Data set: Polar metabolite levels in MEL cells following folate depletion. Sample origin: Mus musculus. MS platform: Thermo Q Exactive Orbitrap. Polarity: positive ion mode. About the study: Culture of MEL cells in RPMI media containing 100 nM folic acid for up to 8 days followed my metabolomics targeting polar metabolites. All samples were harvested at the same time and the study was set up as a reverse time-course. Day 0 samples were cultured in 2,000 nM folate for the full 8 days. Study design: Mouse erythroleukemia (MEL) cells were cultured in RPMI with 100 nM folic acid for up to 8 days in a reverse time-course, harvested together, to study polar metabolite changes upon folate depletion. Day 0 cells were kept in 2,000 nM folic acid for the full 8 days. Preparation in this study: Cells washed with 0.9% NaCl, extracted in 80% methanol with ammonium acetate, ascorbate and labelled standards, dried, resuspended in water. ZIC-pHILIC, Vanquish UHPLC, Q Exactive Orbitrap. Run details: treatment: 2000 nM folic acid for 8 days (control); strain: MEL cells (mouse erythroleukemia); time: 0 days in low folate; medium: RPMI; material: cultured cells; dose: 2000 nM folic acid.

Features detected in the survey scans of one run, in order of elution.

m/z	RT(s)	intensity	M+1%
186.112	467	6.2e4	-
357.213	467	6.0e4	-
332.145	467	5.7e4	-
369.213	469	1.5e5	-
148.097	469	1.4e5	-
250.051	469	9.6e4	-
245.222	469	6.9e4	-
166.097	469	6.0e4	-
115.123	471	6.0e5	-
235.129	471	1.9e5	-
709.515	471	1.0e5	-
289.248	471	1.0e5	-
156.102	471	7.6e4	-
183.168	471	6.6e4	-
234.982	471	6.2e4	-
172.097	471	6.2e4	-
435.208	473	6.2e4	-
217.154	474	1.2e5	-
432.387	474	7.7e4	-
359.204	474	6.7e4	-
405.570	475	2.3e5	-
457.191	475	6.6e4	-
146.980	476	7.4e5	-
417.209	476	1.9e5	19
186.149	476	1.1e5	-
330.263	476	1.0e5	-
116.066	476	9.4e4	-
146.118	476	8.9e4	-
145.985	476	7.4e4	-
162.105	476	6.8e4	-
238.092	476	5.9e4	-
224.059	478	3.3e5	-
708.512	478	2.0e5	-
200.164	478	1.9e5	-
832.114	478	1.5e5	-
138.055	478	1.2e5	-
128.953	478	1.1e5	-
261.144	478	9.0e4	-
358.201	478	8.8e4	-
424.543	478	7.8e4	-
356.243	478	7.4e4	-
90.014	478	6.9e4	-
423.162	478	5.8e4	-
403.182	479	6.2e4	-
257.026	481	1.4e5	-
371.113	481	1.4e5	-
218.113	481	1.1e5	-
205.090	481	1.1e5	-
406.071	481	7.4e4	-
253.129	481	6.9e4	-
366.132	483	7.0e5	15
116.107	483	7.1e4	-
143.040	483	7.0e4	-
213.123	485	8.0e5	12
170.129	485	7.9e5	10
89.035	485	3.6e5	-
97.991	485	3.2e5	-
401.114	485	2.2e5	-
362.086	485	1.2e5	-
274.187	485	1.1e5	-
129.139	485	1.1e5	-
324.216	485	1.1e5	25
217.191	485	9.0e4	-
199.623	485	6.8e4	-
383.103	485	6.6e4	-
266.069	485	6.6e4	-
162.998	485	6.0e4	-
161.038	485	5.9e4	-
385.128	488	8.7e5	17
214.032	488	5.9e5	-
168.138	488	1.4e5	-
264.107	488	1.0e5	-
284.134	488	7.9e4	-
238.180	488	6.8e4	-
177.087	488	6.6e4	-
246.001	488	5.9e4	-
198.089	490	7.3e5	-
147.022	490	2.2e5	-
950.821	490	9.5e4	-
259.238	490	8.4e4	-
184.133	490	6.1e4	-
214.180	492	2.1e5	-
950.932	492	1.4e5	-
249.108	492	1.3e5	-
123.040	492	1.2e5	-
951.268	492	5.7e4	-
358.980	493	1.4e5	-
318.129	495	1.9e5	7
355.233	495	1.0e5	-
951.156	495	9.3e4	-
951.043	497	1.2e5	-
188.035	497	9.5e4	-
306.144	497	9.4e4	-
149.027	497	6.2e4	-
172.067	499	4.3e5	-
236.150	499	2.0e5	-
230.006	499	1.7e5	-
290.123	499	1.7e5	-
245.042	499	1.5e5	-
243.108	499	9.2e4	-
410.103	499	8.1e4	-
279.118	501	3.5e5	12
288.119	501	3.0e5	-
380.112	501	2.1e5	21
139.018	501	1.8e5	-
247.129	501	1.3e5	-
224.113	501	9.3e4	-
425.170	501	8.1e4	-
195.088	501	7.6e4	-
86.060	501	6.4e4	-
236.113	501	6.4e4	-
230.027	504	2.4e5	-
140.071	504	6.4e4	-
178.134	504	6.3e4	-
402.094	505	1.2e5	-
203.103	506	5.1e5	13
406.132	506	1.3e5	21
221.113	506	1.1e5	-
252.144	506	1.0e5	-
515.090	506	9.4e4	-
347.016	506	8.9e4	-
168.077	506	8.0e4	-
178.123	506	7.8e4	-
155.107	506	7.3e4	-
306.995	506	6.6e4	-
291.021	507	2.8e5	-
345.188	507	2.3e5	6
285.013	507	2.2e5	-
351.031	507	1.6e5	-
343.161	507	7.8e4	-
173.021	508	5.2e5	-
213.016	508	3.1e5	-
98.984	508	1.9e5	-
298.096	508	1.5e5	-
364.135	508	1.3e5	-
230.042	508	1.2e5	-
273.054	508	1.2e5	-
428.275	508	1.2e5	30
537.072	508	1.0e5	-
325.035	508	9.1e4	-
596.076	508	8.8e4	-
374.155	508	8.6e4	-
373.013	508	7.6e4	-
415.211	508	7.4e4	-
362.119	508	7.0e4	-
464.373	508	6.9e4	-
371.326	508	6.5e4	-
106.086	511	3.6e5	-
339.264	511	2.7e5	-
158.154	511	2.6e5	-
185.056	511	1.1e5	-
171.186	511	7.1e4	-
441.154	511	6.8e4	-
153.051	511	6.6e4	-
680.479	511	6.2e4	-
260.160	512	2.7e5	-
372.238	512	1.3e5	-
284.196	513	7.9e5	16
163.053	513	6.1e5	6
174.087	513	6.0e5	-
194.085	513	4.5e5	-
257.153	513	3.0e5	-
123.055	513	2.4e5	-
222.998	513	2.2e5	-
244.190	513	2.2e5	-
102.128	513	1.7e5	-
352.117	513	1.6e5	-
147.168	513	1.5e5	-
348.140	513	1.4e5	-
330.129	513	1.4e5	-
90.055	513	1.3e5	-
252.118	513	1.3e5	-
167.061	513	1.2e5	-
429.208	513	1.2e5	-
248.137	513	1.0e5	-
375.187	513	9.1e4	-
474.256	513	8.6e4	-
733.556	513	7.8e4	-
246.001	513	7.6e4	-
160.181	513	7.4e4	-
419.213	513	7.2e4	-
244.118	513	6.9e4	-
332.075	513	6.9e4	-
329.145	513	6.4e4	-
787.602	513	6.3e4	-
254.175	513	6.3e4	-
358.233	513	6.2e4	-
158.981	513	6.1e4	-
395.159	514	3.1e5	-
405.198	514	1.8e5	27
295.113	514	5.8e4	-
327.129	515	6.7e5	18
260.171	515	6.6e5	-
401.214	515	4.9e5	-
285.083	515	2.9e5	-
147.076	515	2.9e5	-
137.046	515	2.8e5	-
375.198	515	2.6e5	13
190.071	515	2.5e5	-
267.072	515	2.1e5	-
235.092	515	1.8e5	-
289.048	515	1.5e5	-
236.113	515	1.4e5	-
140.995	515	1.4e5	-
240.142	515	1.1e5	-
265.103	515	1.1e5	-
582.272	515	1.1e5	-
213.094	515	9.8e4	-
220.064	515	9.4e4	-
148.025	515	8.0e4	-
348.070	515	8.0e4	-
340.248	515	7.6e4	-
270.119	515	7.4e4	-
222.097	515	7.1e4	-
264.119	515	7.0e4	-
372.083	515	6.7e4	-
281.174	515	6.7e4	-
407.123	515	6.4e4	-
311.185	515	6.2e4	-
271.182	515	6.1e4	-
170.118	515	6.1e4	-
747.608	515	6.1e4	-
350.101	516	3.9e5	15
286.076	516	1.5e5	-
312.987	516	6.6e4	-
191.066	518	5.6e5	-
258.044	518	4.9e5	-
215.016	518	3.1e5	-
322.106	518	2.8e5	17
233.027	518	2.6e5	-
246.073	518	2.5e5	-
313.983	518	2.4e5	-
207.061	518	2.1e5	-
248.016	518	2.1e5	-
173.056	518	2.0e5	-
168.961	518	1.5e5	-
80.948	518	1.4e5	-
257.048	518	1.3e5	-
359.092	518	1.3e5	-
218.042	518	1.3e5	-
256.102	518	1.2e5	-
174.076	518	1.2e5	-
221.077	518	1.1e5	-
219.097	518	1.1e5	-
234.108	518	1.1e5	-
310.310	518	9.8e4	-
344.206	518	8.6e4	-
278.993	518	8.2e4	-
341.081	518	8.0e4	-
189.051	518	8.0e4	-
288.055	518	7.5e4	-
336.022	518	6.8e4	-
360.140	520	5.6e5	14
308.091	520	4.6e5	8
144.029	520	3.5e5	-
330.102	520	3.2e5	4
314.034	520	3.2e5	-
230.113	520	2.9e5	-
332.045	520	1.7e5	-
215.066	520	1.6e5	-
219.061	520	1.6e5	-
203.066	520	1.5e5	-
175.024	520	1.5e5	-
118.050	520	1.3e5	-
248.113	520	1.2e5	-
313.050	520	1.0e5	-
384.150	520	1.0e5	-
165.055	520	9.1e4	-
314.084	520	9.0e4	-
172.097	520	8.6e4	-
402.218	520	8.4e4	-
714.027	520	7.8e4	-
275.135	520	6.9e4	-
296.024	520	6.4e4	-
278.013	520	6.0e4	-
256.821	520	5.9e4	-
307.026	520	5.9e4	-
160.097	520	5.7e4	-
313.038	521	8.1e4	-
148.060	522	8.4e5	8
120.065	522	6.9e5	-
337.160	522	2.2e5	22
474.103	522	9.8e4	-
236.057	522	8.8e4	-
663.453	522	8.7e4	-
329.106	522	8.5e4	-
722.015	522	7.9e4	-
191.103	522	7.8e4	-
362.101	522	7.8e4	-
392.011	523	6.1e4	-
301.074	524	2.8e5	-
224.093	524	2.2e5	-
605.061	524	2.0e5	-
226.055	524	1.9e5	-
556.052	524	1.4e5	-
263.146	524	1.0e5	-
132.984	524	9.8e4	-
163.071	524	8.9e4	-
458.236	524	8.2e4	-
291.038	524	7.6e4	-
439.219	524	6.2e4	-
340.348	524	5.9e4	-
380.048	526	9.0e4	-
410.073	526	6.9e4	-
386.146	526	5.9e4	-
122.027	527	3.8e5	-
552.059	527	3.5e5	-
553.058	527	2.7e5	-
710.068	527	2.7e5	-
551.061	527	1.3e5	-
398.109	527	1.2e5	-
341.044	527	1.0e5	-
337.050	527	7.1e4	-
350.120	527	7.0e4	-
397.044	528	1.3e5	-
721.054	529	8.0e5	-
344.041	529	3.1e5	-
332.146	529	3.1e5	-
162.076	529	3.0e5	-
79.451	529	3.0e5	-
291.640	529	1.6e5	-
79.673	529	1.5e5	-
269.976	529	1.4e5	-
316.055	529	1.4e5	-
145.049	531	8.2e5	-
90.054	531	7.8e5	-
74.060	531	7.3e5	-
226.128	531	6.7e5	-
292.102	531	6.2e5	-
450.047	531	6.2e5	-
98.984	531	5.0e5	-
111.008	531	4.8e5	-
330.139	531	3.8e5	-
79.229	531	3.5e5	-
609.056	531	2.0e5	-
443.167	531	1.7e5	-
333.569	532	3.7e5	-
113.107	533	7.0e5	-
258.251	533	6.9e5	-
107.065	533	5.9e5	-
414.064	533	5.2e5	-
389.056	533	4.7e5	-
395.046	533	4.3e5	-
164.091	533	4.0e5	-
258.152	533	3.8e5	-
79.006	533	3.4e5	-
79.228	533	3.3e5	-
144.065	533	3.3e5	-
339.047	533	2.2e5	-
466.057	533	2.1e5	-
164.085	536	8.0e5	-
349.117	536	7.3e5	-
263.105	536	7.1e5	-
385.153	536	3.5e5	-
439.064	537	8.0e5	-
314.090	537	4.6e5	-
270.110	537	1.7e5	-
269.094	538	7.9e5	-
318.076	538	5.3e5	-
166.063	538	5.1e5	-
405.634	538	4.4e5	-
447.050	538	3.8e5	-
422.050	538	3.7e5	-
457.125	538	3.0e5	-
518.038	538	2.7e5	-
91.743	538	2.6e5	-
332.033	538	2.4e5	-
261.174	539	7.2e5	-
522.202	539	6.6e5	-
469.197	539	4.2e5	-
388.079	539	3.3e5	-
549.136	539	2.7e5	-
457.139	539	2.6e5	-
491.179	539	1.6e5	-
768.121	540	8.4e5	-
386.168	540	6.4e5	-
133.063	540	5.0e5	-
132.025	540	3.3e5	-
397.646	540	2.6e5	-
420.318	540	1.7e5	-
405.208	542	6.3e5	-
343.152	542	4.7e5	-
115.123	542	3.7e5	-
384.065	542	3.4e5	-
258.075	542	3.4e5	-
194.084	542	3.4e5	-
147.168	542	3.2e5	-
696.141	545	8.6e5	-
132.059	545	6.8e5	-
184.181	545	5.1e5	-
89.107	545	5.0e5	-
83.060	545	4.8e5	-
760.583	545	3.8e5	-
72.081	545	2.7e5	-
433.331	545	2.4e5	-
257.995	545	2.2e5	-
164.091	545	1.7e5	-
318.077	545	1.1e5	-
431.384	545	1.0e5	-
158.165	547	5.6e5	-
